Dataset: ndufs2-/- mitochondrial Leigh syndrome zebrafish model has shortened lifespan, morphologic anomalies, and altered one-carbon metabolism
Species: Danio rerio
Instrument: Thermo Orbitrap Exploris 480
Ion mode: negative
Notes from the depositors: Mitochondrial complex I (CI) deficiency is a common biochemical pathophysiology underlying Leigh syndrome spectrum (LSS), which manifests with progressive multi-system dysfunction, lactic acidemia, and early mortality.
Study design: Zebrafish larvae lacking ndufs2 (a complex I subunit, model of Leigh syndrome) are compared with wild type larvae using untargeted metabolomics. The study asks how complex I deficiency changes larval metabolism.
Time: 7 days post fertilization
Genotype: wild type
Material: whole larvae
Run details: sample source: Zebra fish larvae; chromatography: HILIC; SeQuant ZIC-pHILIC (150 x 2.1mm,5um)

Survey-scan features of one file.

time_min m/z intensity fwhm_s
10.92 234.873 3.8e5 10
10.92 154.948 2.3e5 27
10.92 160.893 1.9e5 9
10.92 226.997 1.5e5 20
10.92 262.956 1.4e5 10
10.92 298.932 1.2e5 24
10.95 240.871 6.8e5 10
10.95 237.872 4.1e5 12
10.95 236.871 2.4e5 10
10.95 162.894 1.8e5 14
10.97 242.873 3.1e5 10
10.97 239.872 2.8e5 10
10.97 255.238 1.5e5 138
10.97 159.894 1.2e5 16
10.97 156.895 1.2e5 16
11.00 161.046 1.2e6 9
11.00 267.055 3.8e5 10
11.02 205.036 1.4e6 9
11.02 291.084 6.8e5 6
11.02 209.010 2.3e5 9
11.02 309.010 1.9e5 9
11.02 234.914 1.9e5 19
11.02 201.136 1.5e5 16
11.02 163.025 1.3e5 53
11.04 581.922 2.9e5 19
11.04 271.975 2.4e5 16
11.04 521.997 1.7e5 6
11.04 233.031 1.6e5 35
11.04 103.004 1.5e5 13
11.04 99.045 1.5e5 14
11.04 126.936 1.2e5 12
11.07 291.084 9.4e5 10
11.07 559.940 6.8e5 19
11.07 625.957 4.4e5 16
11.07 641.931 4.2e5 16
11.07 196.895 4.0e5 16
11.07 174.947 2.8e5 57
11.07 581.909 1.8e5 13
11.07 292.976 1.6e5 16
11.07 371.975 1.2e5 13
11.07 316.891 1.2e5 20
11.09 442.018 2.1e6 14
11.09 112.052 1.1e6 66
11.09 532.969 9.2e5 11
11.09 149.009 6.7e5 16
11.09 565.936 5.2e5 16
11.09 272.472 5.1e5 13
11.09 372.971 4.4e5 13
11.09 161.009 4.2e5 10
11.09 522.981 3.9e5 13
11.09 271.974 3.0e5 11
11.09 343.995 2.9e5 30
11.09 663.913 2.8e5 17
11.09 533.471 2.7e5 10
11.09 301.985 2.4e5 20
11.09 274.873 2.1e5 14
11.09 647.939 1.9e5 17
11.09 210.008 1.9e5 17
11.09 122.025 1.7e5 13
11.09 581.951 1.7e5 11
11.09 174.993 1.6e5 13
11.09 216.854 1.5e5 20
11.09 562.938 1.5e5 9
11.09 554.945 1.5e5 11
11.12 301.484 2.2e6 14
11.12 543.966 1.7e6 13
11.12 101.025 1.0e6 106
11.12 187.025 5.1e5 11
11.12 301.986 2.4e5 16
11.12 463.987 2.1e5 16
11.12 551.947 1.8e5 11
11.12 554.951 1.7e5 11
11.12 559.931 1.6e5 14
11.12 252.925 1.5e5 22
11.12 289.462 1.4e5 13
11.12 249.026 1.4e5 9
11.12 544.455 1.3e5 10
11.12 351.861 1.2e5 26
11.12 563.953 1.2e5 16
11.14 565.948 3.5e5 19
11.14 217.018 3.2e5 10
11.14 302.483 3.1e5 14
11.14 464.099 1.6e5 13
11.14 544.461 1.5e5 9
11.19 248.024 1.2e5 14
11.24 274.880 2.3e5 76
11.26 323.038 1.1e5 39
11.31 179.015 7.6e5 75
11.33 402.996 5.4e5 14
11.33 302.052 1.9e5 12
11.33 134.048 1.9e5 14
11.33 221.031 1.6e5 12
11.36 96.970 1.4e6 9
11.36 601.010 1.0e6 12
11.36 289.010 5.2e5 13
11.36 616.984 4.9e5 12
11.36 622.992 4.6e5 12
11.36 638.966 3.9e5 13
11.36 177.041 3.0e5 12
11.36 415.257 2.2e5 19
